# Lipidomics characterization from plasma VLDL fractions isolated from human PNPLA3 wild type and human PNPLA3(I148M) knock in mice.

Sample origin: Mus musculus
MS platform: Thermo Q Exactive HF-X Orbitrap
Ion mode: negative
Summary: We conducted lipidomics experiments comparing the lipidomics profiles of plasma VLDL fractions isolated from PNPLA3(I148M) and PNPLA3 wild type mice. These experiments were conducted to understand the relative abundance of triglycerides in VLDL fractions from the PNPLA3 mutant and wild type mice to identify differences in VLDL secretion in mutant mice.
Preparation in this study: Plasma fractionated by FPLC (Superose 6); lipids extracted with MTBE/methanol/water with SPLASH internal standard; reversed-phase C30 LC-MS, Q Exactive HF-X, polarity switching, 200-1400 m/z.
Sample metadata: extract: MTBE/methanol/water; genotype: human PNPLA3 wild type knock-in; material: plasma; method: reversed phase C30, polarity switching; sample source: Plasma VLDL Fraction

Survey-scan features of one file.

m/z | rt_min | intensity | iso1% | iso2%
346.9975 | 13.65 | 7.8e4 | - | -
372.1271 | 13.65 | 6.4e4 | - | -
514.8941 | 13.67 | 9.2e4 | - | -
814.6016 | 13.67 | 7.9e4 | - | -
393.9440 | 13.67 | 6.8e4 | - | -
701.5857 | 13.70 | 6.7e4 | - | -
602.8539 | 13.70 | 5.7e4 | - | -
236.1058 | 13.70 | 5.5e4 | - | -
702.5097 | 13.71 | 7.7e4 | - | -
232.9319 | 13.71 | 7.5e4 | - | -
719.5868 | 13.71 | 6.2e4 | - | -
500.9068 | 13.73 | 6.5e4 | - | -
757.6477 | 13.74 | 1.7e5 | - | -
325.1846 | 13.74 | 1.0e5 | - | -
284.9430 | 13.74 | 7.5e4 | - | -
552.9425 | 13.74 | 7.1e4 | - | -
443.1513 | 13.76 | 6.7e4 | - | -
250.1603 | 13.77 | 8.8e4 | - | -
550.9450 | 13.77 | 8.6e4 | - | -
247.7949 | 13.77 | 7.6e4 | - | -
287.0695 | 13.77 | 7.3e4 | - | -
664.5728 | 13.79 | 1.7e5 | - | -
248.8298 | 13.79 | 1.1e5 | - | -
311.1693 | 13.79 | 9.0e4 | - | -
825.6342 | 13.79 | 7.7e4 | - | -
376.0681 | 13.79 | 6.3e4 | - | -
770.9618 | 13.79 | 6.1e4 | - | -
202.9179 | 13.80 | 1.0e5 | - | -
249.9639 | 13.80 | 1.0e5 | - | -
237.0757 | 13.80 | 9.3e4 | - | -
731.6223 | 13.80 | 8.9e4 | - | -
758.6499 | 13.81 | 1.1e5 | - | -
472.9363 | 13.81 | 9.4e4 | - | -
235.9193 | 13.81 | 6.6e4 | - | -
582.8818 | 13.83 | 7.0e4 | - | -
278.1111 | 13.86 | 7.6e4 | - | -
357.1163 | 13.87 | 8.4e4 | - | -
259.9361 | 13.87 | 7.5e4 | - | -
288.9364 | 13.87 | 5.1e4 | - | -
484.9548 | 13.89 | 8.8e4 | - | -
590.8980 | 13.89 | 5.6e4 | - | -
446.9064 | 13.90 | 1.5e5 | - | -
248.8270 | 13.92 | 9.4e4 | - | -
719.5870 | 13.92 | 6.4e4 | - | -
218.0781 | 13.92 | 6.4e4 | - | -
292.0903 | 13.92 | 5.2e4 | - | -
878.5936 | 13.93 | 1.6e5 | 56 | -
411.3850 | 13.93 | 1.0e5 | - | -
455.4114 | 13.93 | 8.9e4 | - | -
355.0871 | 13.93 | 8.3e4 | - | -
701.5851 | 13.93 | 7.3e4 | - | -
736.5805 | 13.93 | 5.1e4 | - | -
242.1765 | 13.95 | 1.1e5 | - | -
403.0932 | 13.95 | 9.7e4 | - | -
358.0866 | 13.95 | 5.8e4 | - | -
231.0486 | 13.96 | 6.0e4 | - | -
248.7297 | 13.98 | 1.2e5 | - | -
393.9434 | 13.98 | 8.0e4 | - | -
249.2143 | 13.99 | 1.0e5 | - | -
500.9070 | 13.99 | 6.6e4 | - | -
814.6014 | 13.99 | 6.1e4 | - | -
638.8132 | 13.99 | 5.9e4 | - | -
616.8703 | 14.01 | 8.0e4 | - | -
369.1031 | 14.03 | 1.1e5 | - | -
249.9640 | 14.04 | 1.4e5 | - | -
770.9605 | 14.04 | 6.3e4 | - | -
840.9456 | 14.05 | 7.0e4 | - | -
235.9192 | 14.05 | 5.6e4 | - | -
399.9603 | 14.07 | 7.6e4 | - | -
586.8378 | 14.07 | 6.9e4 | - | -
688.9588 | 14.07 | 6.7e4 | - | -
396.8913 | 14.08 | 8.3e4 | - | -
259.9360 | 14.10 | 9.9e4 | - | -
534.9323 | 14.10 | 6.7e4 | - | -
313.0464 | 14.11 | 6.6e4 | - | -
203.0601 | 14.11 | 6.5e4 | - | -
602.8534 | 14.11 | 5.2e4 | - | -
250.1605 | 14.13 | 9.6e4 | - | -
610.8427 | 14.13 | 8.1e4 | - | -
735.5824 | 14.14 | 9.4e4 | - | -
292.0907 | 14.14 | 6.3e4 | - | -
799.6108 | 14.14 | 6.1e4 | - | -
317.0968 | 14.16 | 8.2e4 | - | -
315.0820 | 14.16 | 6.4e4 | - | -
300.0818 | 14.16 | 5.8e4 | - | -
290.1195 | 14.19 | 9.0e4 | - | -
372.1274 | 14.19 | 7.7e4 | - | -
756.9458 | 14.19 | 7.6e4 | - | -
427.1565 | 14.19 | 5.3e4 | - | -
248.8298 | 14.20 | 1.0e5 | - | -
357.1528 | 14.20 | 5.9e4 | - | -
301.1153 | 14.20 | 5.6e4 | - | -
231.0485 | 14.20 | 5.4e4 | - | -
249.1199 | 14.22 | 1.1e5 | - | -
236.9297 | 14.23 | 1.5e5 | - | -
466.9444 | 14.23 | 5.2e4 | - | -
225.8972 | 14.25 | 1.9e5 | - | -
317.9655 | 14.25 | 1.1e5 | - | -
640.8102 | 14.25 | 8.8e4 | - | -
209.9266 | 14.25 | 7.2e4 | - | -
239.9030 | 14.25 | 6.5e4 | - | -
262.9896 | 14.28 | 8.9e4 | - | -
511.4740 | 14.28 | 7.3e4 | - | -
218.0781 | 14.28 | 7.1e4 | - | -
301.5255 | 14.28 | 6.6e4 | - | -
507.2078 | 14.29 | 8.8e4 | - | -
249.2144 | 14.31 | 9.1e4 | - | -
247.7946 | 14.32 | 9.7e4 | - | -
357.1163 | 14.32 | 9.6e4 | - | -
403.0932 | 14.32 | 8.0e4 | - | -
219.0985 | 14.32 | 6.1e4 | - | -
762.6036 | 14.34 | 5.0e4 | - | -
481.4634 | 14.35 | 7.9e4 | - | -
414.1248 | 14.35 | 7.5e4 | - | -
301.1152 | 14.37 | 6.2e4 | - | -
357.1530 | 14.39 | 6.8e4 | - | -
540.9239 | 14.39 | 6.5e4 | - | -
482.9576 | 14.41 | 1.0e5 | - | -
550.9451 | 14.41 | 9.6e4 | - | -
658.8209 | 14.41 | 8.7e4 | - | -
649.5150 | 14.41 | 6.5e4 | - | -
288.9365 | 14.41 | 6.3e4 | - | -
1044.8574 | 14.42 | 1.7e5 | 66 | -
396.8916 | 14.42 | 1.0e5 | - | -
701.5852 | 14.42 | 8.1e4 | - | -
610.8428 | 14.42 | 7.9e4 | - | -
642.8075 | 14.42 | 7.1e4 | - | -
581.5277 | 14.42 | 7.0e4 | - | -
500.9070 | 14.42 | 5.9e4 | - | -
249.9638 | 14.44 | 2.1e5 | - | -
688.9581 | 14.44 | 1.0e5 | - | -
719.5873 | 14.44 | 8.0e4 | - | -
413.0909 | 14.44 | 6.6e4 | - | -
285.9094 | 14.44 | 5.8e4 | - | -
552.9427 | 14.45 | 9.9e4 | - | -
507.2084 | 14.45 | 8.7e4 | - | -
315.0819 | 14.45 | 8.2e4 | - | -
458.8949 | 14.45 | 6.4e4 | - | -
484.9553 | 14.47 | 9.6e4 | - | -
317.0968 | 14.47 | 9.2e4 | - | -
457.1666 | 14.47 | 7.3e4 | - | -
1110.8790 | 14.47 | 6.6e4 | - | -
1030.8774 | 14.48 | 1.9e5 | - | -
248.9367 | 14.48 | 1.5e5 | - | -
640.6263 | 14.48 | 8.9e4 | - | -
350.8680 | 14.50 | 2.1e5 | - | -
562.8750 | 14.50 | 1.5e5 | - | -
582.8834 | 14.50 | 6.0e4 | - | -
294.9538 | 14.51 | 1.1e5 | - | -
355.0872 | 14.51 | 9.1e4 | - | -
358.0868 | 14.51 | 7.2e4 | - | -
342.0536 | 14.51 | 6.8e4 | - | -
369.1031 | 14.51 | 6.8e4 | - | -
1075.8856 | 14.51 | 6.6e4 | - | -
659.4671 | 14.51 | 5.6e4 | - | -
287.0694 | 14.53 | 9.6e4 | - | -
536.8642 | 14.53 | 9.1e4 | - | -
756.9466 | 14.53 | 8.1e4 | - | -
511.4741 | 14.53 | 6.2e4 | - | -
245.9891 | 14.56 | 8.4e4 | - | -
840.9460 | 14.56 | 5.9e4 | - | -
227.0282 | 14.57 | 7.3e4 | - | -
920.9534 | 14.57 | 6.7e4 | - | -
249.9638 | 14.58 | 1.2e5 | - | -
346.9976 | 14.58 | 8.9e4 | - | -
237.0757 | 14.58 | 8.4e4 | - | -
770.9621 | 14.58 | 7.0e4 | - | -
766.5402 | 14.60 | 1.1e5 | - | -
484.9550 | 14.60 | 9.1e4 | - | -
285.9093 | 14.60 | 8.4e4 | - | -
209.1542 | 14.60 | 6.8e4 | - | -
743.5945 | 14.60 | 5.4e4 | - | -
235.9192 | 14.61 | 6.5e4 | - | -
329.1587 | 14.61 | 5.9e4 | - | -
238.0078 | 14.63 | 1.0e5 | - | -
208.0726 | 14.63 | 9.9e4 | - | -
638.8129 | 14.63 | 5.8e4 | - | -
582.8825 | 14.64 | 9.6e4 | - | -
218.0781 | 14.64 | 6.4e4 | - | -
203.0599 | 14.66 | 7.0e4 | - | -
624.8598 | 14.67 | 1.0e5 | - | -
262.9896 | 14.67 | 9.0e4 | - | -
225.0035 | 14.69 | 1.5e5 | - | -
248.7300 | 14.69 | 1.5e5 | - | -
652.8291 | 14.69 | 8.5e4 | - | -
507.2076 | 14.69 | 6.7e4 | - | -
466.9445 | 14.69 | 6.2e4 | - | -
249.9639 | 14.70 | 1.1e5 | - | -
443.1516 | 14.70 | 9.2e4 | - | -
288.9366 | 14.70 | 8.7e4 | - | -
355.0875 | 14.70 | 7.7e4 | - | -
602.8542 | 14.70 | 6.4e4 | - | -
500.9065 | 14.70 | 6.2e4 | - | -
290.1195 | 14.72 | 7.6e4 | - | -
709.6471 | 14.72 | 7.5e4 | - | -
219.0985 | 14.73 | 6.3e4 | - | -
411.3855 | 14.73 | 5.1e4 | - | -
259.9360 | 14.75 | 8.8e4 | - | -
230.0415 | 14.75 | 6.9e4 | - | -
582.9090 | 14.76 | 9.6e4 | - | -
